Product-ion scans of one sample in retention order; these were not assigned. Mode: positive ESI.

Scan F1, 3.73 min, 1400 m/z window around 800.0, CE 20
<peaks>
127.0467:899
145.0607:568
205.1116:1000
231.0675:485
</peaks>

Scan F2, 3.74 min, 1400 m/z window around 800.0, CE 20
<peaks>
145.0628:679
205.1113:1000
231.0672:611
249.0789:585
</peaks>

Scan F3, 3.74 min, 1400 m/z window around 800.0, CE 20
<peaks>
127.0509:649
205.1142:1000
249.0767:733
249.0862:618
</peaks>

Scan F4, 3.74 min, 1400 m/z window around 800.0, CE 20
<peaks>
127.0456:783
145.0604:494
205.1023:517
205.1123:1000
231.0638:511
231.0706:300
249.0749:722
</peaks>

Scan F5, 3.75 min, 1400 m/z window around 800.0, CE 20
<peaks>
105.0265:771
105.0312:694
127.0496:1000
145.0527:465
145.0608:623
205.0999:404
205.1096:875
231.0667:465
249.0732:634
249.0804:814
249.0922:366
</peaks>

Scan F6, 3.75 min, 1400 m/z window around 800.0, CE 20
<peaks>
127.0486:1000
145.0573:605
145.0630:599
205.1077:889
205.1212:605
231.0618:586
249.0790:778
249.0926:451
</peaks>

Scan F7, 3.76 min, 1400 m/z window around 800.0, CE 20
<peaks>
105.0275:609
127.0508:609
145.0575:518
205.1101:1000
249.0781:745
</peaks>

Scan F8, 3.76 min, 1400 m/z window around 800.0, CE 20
<peaks>
127.0446:363
127.0511:750
145.0541:711
145.0634:579
205.1088:1000
205.1168:686
205.1291:230
249.0805:544
</peaks>

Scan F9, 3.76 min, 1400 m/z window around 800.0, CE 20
<peaks>
127.0488:647
145.0599:786
205.1144:1000
249.0794:774
</peaks>

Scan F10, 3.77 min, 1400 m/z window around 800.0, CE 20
<peaks>
105.0271:732
127.0494:1000
145.0576:445
145.0653:493
205.1126:957
231.0575:622
249.0815:526
</peaks>

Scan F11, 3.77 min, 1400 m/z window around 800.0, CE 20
<peaks>
105.0277:914
127.0489:1000
205.1138:701
249.0670:294
249.0774:437
249.0865:589
249.0986:208
339.1557:330
</peaks>

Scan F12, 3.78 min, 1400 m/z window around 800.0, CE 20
<peaks>
145.0592:1000
205.1086:759
205.1169:707
231.0697:865
249.0855:451
249.0928:609
</peaks>

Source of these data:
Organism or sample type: Centella asiatica
MS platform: Waters Synapt-XS
Study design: Callus of Centella asiatica was grown under white fluorescent light, giving white callus, or under white LED light, giving purple callus. Methanolic extracts of the two callus lines were profiled by untargeted UHPLC-HDMS to find newly synthesised anthocyanins and co-pigments.
Material: callus
Treatment: white LED light
Method: HSS T3 C18 reversed phase, positive ESI, Synapt XS
Callus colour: purple
Extract: methanol
Study: Reprogramming the metabolome of Centella asiatica (L.) Urban callus: Profiling of newly synthesized cryptic anthocyanins triggered by LED light exposure
